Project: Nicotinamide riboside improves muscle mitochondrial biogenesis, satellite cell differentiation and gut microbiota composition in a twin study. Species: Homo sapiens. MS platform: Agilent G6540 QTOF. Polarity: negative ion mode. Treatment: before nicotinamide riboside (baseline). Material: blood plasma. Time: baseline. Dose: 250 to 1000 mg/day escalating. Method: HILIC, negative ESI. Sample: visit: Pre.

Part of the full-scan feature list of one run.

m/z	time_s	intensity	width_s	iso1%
554.996	358	7.9e2	33	-
550.994	358	8.3e2	13	-
544.997	358	7.9e2	6	-
376.992	359	1.2e3	4	-
737.003	359	8.0e2	15	-
498.999	359	8.0e2	12	-
557.001	359	8.6e2	9	-
338.993	360	8.6e2	4	-
614.997	360	8.2e2	8	-
334.989	360	8.2e2	7	-
259.000	361	9.0e2	13	-
370.999	361	9.0e2	4	-
132.868	362	9.8e2	15	-
600.996	362	9.1e2	9	-
715.003	362	8.7e2	10	-
352.989	362	8.6e2	10	-
424.990	362	8.1e2	15	-
454.997	363	9.4e2	33	-
470.991	363	8.9e2	4	-
529.004	363	8.7e2	6	-
464.997	364	1.0e3	20	-
422.998	364	9.8e2	37	-
568.998	364	9.7e2	9	-
324.996	364	9.6e2	6	-
625.001	364	8.3e2	13	-
368.994	364	1.0e3	6	-
472.998	364	1.0e3	35	-
555.005	364	8.3e2	5	-
747.008	364	8.1e2	5	-
458.989	365	9.0e2	8	-
456.994	365	8.0e2	17	-
334.994	366	1.0e3	23	-
426.991	366	7.9e2	18	-
671.005	367	8.6e2	9	-
649.003	367	8.3e2	22	-
466.994	367	9.4e2	26	-
486.996	367	8.3e2	6	-
548.999	369	1.0e3	12	-
632.997	369	8.2e2	18	-
477.002	369	8.0e2	4	-
508.991	369	8.2e2	7	-
294.985	370	1.1e3	15	-
400.993	370	9.1e2	15	-
226.995	370	9.0e2	18	-
394.989	370	8.1e2	9	-
500.995	370	8.0e2	18	-
268.987	370	1.2e3	36	-
498.992	370	9.5e2	4	-
374.993	372	1.1e3	13	-
376.989	372	1.1e3	13	-
788.997	372	8.5e2	7	-
406.995	373	8.8e2	33	-
596.996	373	8.4e2	10	-
502.995	373	8.0e2	27	-
318.988	373	1.0e3	17	-
256.986	373	9.1e2	26	-
783.010	373	8.7e2	18	-
436.989	374	9.9e2	6	-
438.997	375	9.1e2	36	-
624.999	375	8.4e2	22	-
522.998	375	9.8e2	37	-
548.998	375	9.0e2	6	-
682.997	375	8.5e2	18	-
679.005	375	8.1e2	14	-
487.004	375	8.1e2	13	-
368.995	375	8.0e2	6	-
203.019	375	8.0e2	4	-
398.999	376	1.1e3	7	-
381.100	376	1.0e3	2	-
454.997	376	9.8e2	18	-
220.987	376	9.7e2	7	-
580.997	376	9.6e2	26	-
268.988	376	9.5e2	7	-
532.998	376	9.2e2	23	-
546.999	376	9.1e2	21	-
474.996	376	8.6e2	12	-
354.991	376	8.5e2	18	-
468.993	376	8.4e2	6	-
404.997	376	8.1e2	37	-
418.996	376	1.0e3	39	-
230.987	376	1.0e3	4	-
170.990	376	9.7e2	5	-
1033.992	376	9.6e2	28	-
322.995	376	9.4e2	15	-
564.996	376	9.3e2	32	-
680.996	376	8.0e2	23	-
281.037	377	1.1e3	4	-
333.000	377	1.0e3	8	-
483.001	377	9.6e2	3	-
382.997	378	1.0e3	49	-
338.995	378	9.0e2	9	-
506.998	378	8.5e2	5	-
274.995	378	8.0e2	13	-
490.995	378	1.2e3	10	-
258.999	378	7.9e2	11	-
514.998	379	8.5e2	28	-
380.997	379	8.5e2	6	-
510.999	379	8.4e2	2	-
104.035	380	9.1e2	2	-
695.000	380	8.4e2	41	-
444.997	380	8.4e2	12	-
392.991	380	8.6e2	23	-
368.998	380	8.5e2	3	-
520.997	381	8.1e2	39	-
300.992	382	9.2e2	23	-
1080.987	383	9.1e2	10	-
734.988	383	8.9e2	8	-
704.997	383	7.9e2	10	-
291.084	383	1.1e3	8	-
384.996	383	9.4e2	12	-
394.995	383	9.1e2	4	-
654.990	383	8.2e2	5	-
294.986	383	8.1e2	15	-
388.996	383	8.0e2	8	-
1035.012	384	1.2e3	9	-
467.000	384	9.0e2	13	-
308.997	384	8.5e2	8	-
364.993	384	8.3e2	18	-
542.997	384	8.2e2	15	-
360.992	385	1.2e3	3	-
1383.026	385	1.1e3	5	59
598.996	385	9.7e2	4	-
414.998	385	8.6e2	14	-
396.992	385	8.2e2	14	-
446.999	385	7.9e2	24	-
1033.994	386	1.1e3	24	-
1057.994	386	8.8e2	10	-
456.993	386	9.8e2	15	-
711.987	386	8.8e2	13	-
501.000	386	8.2e2	6	-
374.989	387	1.2e3	19	-
384.991	387	9.7e2	9	-
711.000	388	1.0e3	22	-
422.994	389	1.0e3	8	-
408.993	389	1.0e3	47	-
318.988	389	9.7e2	26	-
687.001	389	9.0e2	55	-
449.001	389	8.2e2	9	-
423.003	389	7.9e2	9	-
356.995	390	9.5e2	30	-
757.004	390	8.6e2	34	-
466.994	390	8.3e2	6	-
476.992	390	8.3e2	6	-
570.999	390	8.1e2	20	-
483.000	390	8.1e2	9	-
675.002	391	8.4e2	43	-
174.089	391	8.2e2	2	-
300.995	391	9.4e2	9	-
341.004	391	7.9e2	5	-
468.991	392	1.0e3	2	-
480.989	392	8.8e2	15	-
368.993	392	8.7e2	8	-
306.999	392	8.1e2	8	-
378.996	392	7.9e2	22	-
578.999	393	9.1e2	32	-
406.994	393	8.8e2	12	-
494.990	393	8.6e2	6	-
506.995	393	8.0e2	19	-
342.990	394	9.5e2	15	-
386.998	394	8.5e2	6	-
695.005	394	7.9e2	9	-
546.999	394	8.7e2	37	-
550.999	395	8.9e2	8	-
471.002	395	8.2e2	8	-
314.991	395	1.0e3	50	-
566.998	395	9.7e2	30	-
228.992	395	8.9e2	8	-
504.996	395	8.2e2	4	-
424.994	395	8.0e2	13	-
598.999	395	7.9e2	8	-
434.990	396	9.7e2	10	-
501.001	396	8.1e2	12	-
350.992	397	1.0e3	35	-
324.993	397	1.0e3	23	-
218.989	397	9.3e2	24	-
391.001	398	1.0e3	31	-
370.994	398	8.3e2	9	-
453.000	398	1.0e3	6	-
743.003	399	8.1e2	37	-
619.006	400	1.0e3	32	-
563.003	400	9.0e2	7	-
332.995	400	8.7e2	4	-
386.998	400	7.9e2	7	-
400.994	400	9.5e2	34	-
388.994	400	8.8e2	15	-
572.998	400	8.5e2	19	-
382.995	400	7.9e2	7	-
458.993	401	9.9e2	6	-
538.999	401	9.2e2	5	-
516.996	401	8.7e2	8	-
612.996	401	8.4e2	19	-
629.003	401	8.3e2	10	-
215.067	402	1.2e3	4	-
350.995	402	1.0e3	6	-
544.996	402	9.0e2	48	-
505.001	402	1.0e3	4	-
334.993	402	9.4e2	21	-
300.991	402	9.3e2	10	-
508.988	402	8.2e2	8	-
622.999	402	8.0e2	37	-
244.987	403	1.2e3	13	-
374.993	403	1.0e3	14	-
602.998	403	8.6e2	36	-
294.986	403	8.2e2	10	-
548.998	403	8.1e2	31	-
376.988	403	1.1e3	23	-
298.998	403	8.8e2	6	-
259.000	403	8.3e2	16	-
717.002	403	8.0e2	18	-
632.994	403	8.0e2	10	-
436.997	404	9.1e2	35	-
484.992	404	8.7e2	16	-
650.998	405	8.5e2	8	-
379.001	405	8.4e2	6	-
666.999	405	8.1e2	5	-
406.994	405	8.6e2	23	-
615.001	405	8.1e2	19	-
194.990	406	1.1e3	16	-
228.995	406	9.4e2	4	-
655.004	407	9.2e2	6	-
374.990	407	8.8e2	10	-
478.992	407	8.5e2	13	-
334.996	407	8.5e2	4	-
300.995	407	8.4e2	4	-
344.990	408	1.1e3	5	-
119.035	408	9.8e2	4	-
709.004	408	8.8e2	12	-
505.001	408	8.4e2	7	-
460.994	408	8.4e2	4	-
584.996	408	8.4e2	57	-
616.999	408	8.1e2	17	-
540.996	408	8.0e2	9	-
350.991	408	1.2e3	8	-
484.999	408	8.4e2	16	-
404.993	409	9.4e2	4	-
532.995	409	8.9e2	16	-
368.998	409	8.7e2	5	-
366.998	409	8.4e2	9	-
400.997	409	8.2e2	12	-
414.994	409	8.1e2	17	-
576.998	409	8.0e2	21	-
564.995	409	9.5e2	19	-
556.995	409	8.0e2	22	-
342.986	410	1.0e3	6	-
466.999	410	8.0e2	10	-
554.998	411	1.0e3	17	-
665.004	411	8.7e2	12	-
480.997	411	8.5e2	32	-
336.991	411	8.3e2	36	-
422.999	412	9.7e2	29	-
498.999	412	9.3e2	48	-
482.997	412	9.2e2	24	-
552.990	412	8.5e2	9	-
528.998	413	8.7e2	20	-
246.991	413	8.3e2	4	-
728.997	413	8.0e2	24	-
390.996	413	8.4e2	19	-
376.991	414	1.1e3	15	-
391.001	414	9.2e2	7	-
392.988	414	8.7e2	10	-
536.999	415	9.2e2	32	-
701.005	415	8.1e2	14	-
306.999	416	1.0e3	10	-
356.998	416	9.5e2	6	-
268.055	416	1.0e3	4	-
244.990	416	1.0e3	4	-
669.003	416	8.8e2	23	-
484.996	416	8.5e2	43	-
659.007	416	8.2e2	10	-
374.997	416	8.0e2	3	-
690.998	416	8.0e2	19	-
338.992	417	9.1e2	9	-
294.990	417	9.0e2	13	-
472.996	417	7.9e2	10	-
490.996	417	1.1e3	28	-
522.998	417	9.5e2	13	-
645.002	417	8.7e2	6	-
666.998	417	8.4e2	15	-
380.997	417	8.0e2	7	-
440.996	418	1.1e3	29	-
296.997	418	9.4e2	39	-
486.994	418	8.0e2	12	-
350.989	419	1.0e3	6	-
633.007	419	8.8e2	5	-
228.992	419	8.3e2	17	-
314.988	419	8.0e2	4	-
420.995	419	8.2e2	21	-
356.993	420	9.2e2	11	-
344.988	420	8.9e2	21	-
118.993	420	8.1e2	14	-
518.996	420	7.9e2	13	-
374.990	420	1.3e3	11	-
565.004	420	8.7e2	6	-
450.990	420	8.5e2	9	-
113.989	421	9.6e2	6	-
286.991	422	8.1e2	20	-
308.999	422	1.0e3	7	-
586.998	422	8.0e2	12	-
470.995	423	1.1e3	71	-
294.985	424	9.8e2	23	-
244.989	424	9.1e2	5	-
352.992	424	8.0e2	15	-
506.999	424	1.1e3	23	-
318.985	424	8.9e2	15	-
598.998	424	8.7e2	16	-
226.993	425	7.9e2	10	-
308.998	426	1.1e3	45	-
358.995	427	1.1e3	18	-
572.998	427	8.3e2	19	-
418.993	427	8.1e2	26	-
535.001	427	9.7e2	4	-
410.988	427	8.4e2	24	-
477.001	427	8.3e2	9	-
530.994	428	8.2e2	5	-
645.003	428	8.3e2	6	-
667.000	428	8.1e2	4	-
429.003	429	9.4e2	4	-
523.000	429	8.9e2	15	-
368.993	430	9.8e2	30	-
604.999	430	8.4e2	10	-
372.992	430	8.2e2	6	-
226.995	431	9.1e2	19	-
426.994	431	9.0e2	7	-
406.995	431	8.4e2	21	-
396.990	431	8.3e2	12	-
360.996	431	8.2e2	7	-
300.992	431	8.2e2	7	-
492.995	431	1.1e3	24	-
440.999	431	9.5e2	13	-
1033.989	432	1.3e3	20	-
356.992	432	8.2e2	4	-
338.991	433	9.5e2	7	-
466.997	433	8.5e2	4	-
352.994	435	9.8e2	10	-
486.997	435	8.6e2	8	-
244.988	435	1.2e3	18	-
709.000	435	9.1e2	13	-
520.996	435	8.8e2	65	-
565.000	435	8.8e2	4	-
350.994	436	9.7e2	24	-
472.999	436	9.5e2	49	-
408.993	436	1.1e3	32	-
318.983	436	8.8e2	16	-
322.993	436	8.2e2	9	-
404.997	436	7.9e2	20	-
248.960	438	1.0e3	7	-
552.995	438	9.4e2	20	-
439.000	438	8.4e2	10	-
575.000	438	9.5e2	7	-
478.994	438	9.1e2	11	-
422.992	438	8.6e2	4	-
448.994	438	8.2e2	18	-
500.996	439	8.5e2	7	-
440.996	439	1.0e3	50	-
324.992	439	8.5e2	9	-
550.998	439	8.3e2	26	-
452.992	440	9.2e2	5	-
755.013	441	8.1e2	12	-
332.998	441	8.2e2	29	-
318.987	442	9.5e2	6	-
714.997	442	9.5e2	9	-
504.999	442	9.4e2	32	-
490.997	442	9.6e2	26	-
356.996	443	1.1e3	50	-
384.994	443	9.3e2	13	-
456.997	444	8.3e2	9	-
537.003	444	8.5e2	13	-
400.992	444	8.0e2	19	-
536.995	445	9.1e2	18	-
186.104	445	8.8e2	4	-
284.998	446	8.5e2	10	-
314.990	447	8.8e2	30	-
474.995	447	8.2e2	10	-
564.997	447	8.1e2	13	-
318.989	447	9.3e2	10	-
751.006	447	8.4e2	17	-
396.997	447	8.1e2	7	-
376.989	448	1.1e3	34	-
302.989	448	8.9e2	19	-
406.994	449	9.8e2	11	-
408.995	449	9.6e2	4	-
382.995	449	8.8e2	20	-
390.996	449	8.0e2	4	-
394.992	450	8.6e2	10	-
546.994	450	8.3e2	8	-
531.004	450	7.9e2	6	-
416.992	450	1.0e3	6	-
352.994	452	1.2e3	5	-
448.995	452	8.3e2	8	-
354.988	452	8.1e2	10	-
527.000	452	8.0e2	10	-
134.865	453	9.3e2	6	-
388.992	453	8.6e2	20	-
246.960	454	8.2e2	3	-
162.840	455	1.1e3	6	-
408.995	455	1.0e3	10	-
350.993	456	1.1e3	28	-
596.998	457	8.7e2	34	-
324.993	457	1.0e3	9	-
296.998	457	9.6e2	9	-
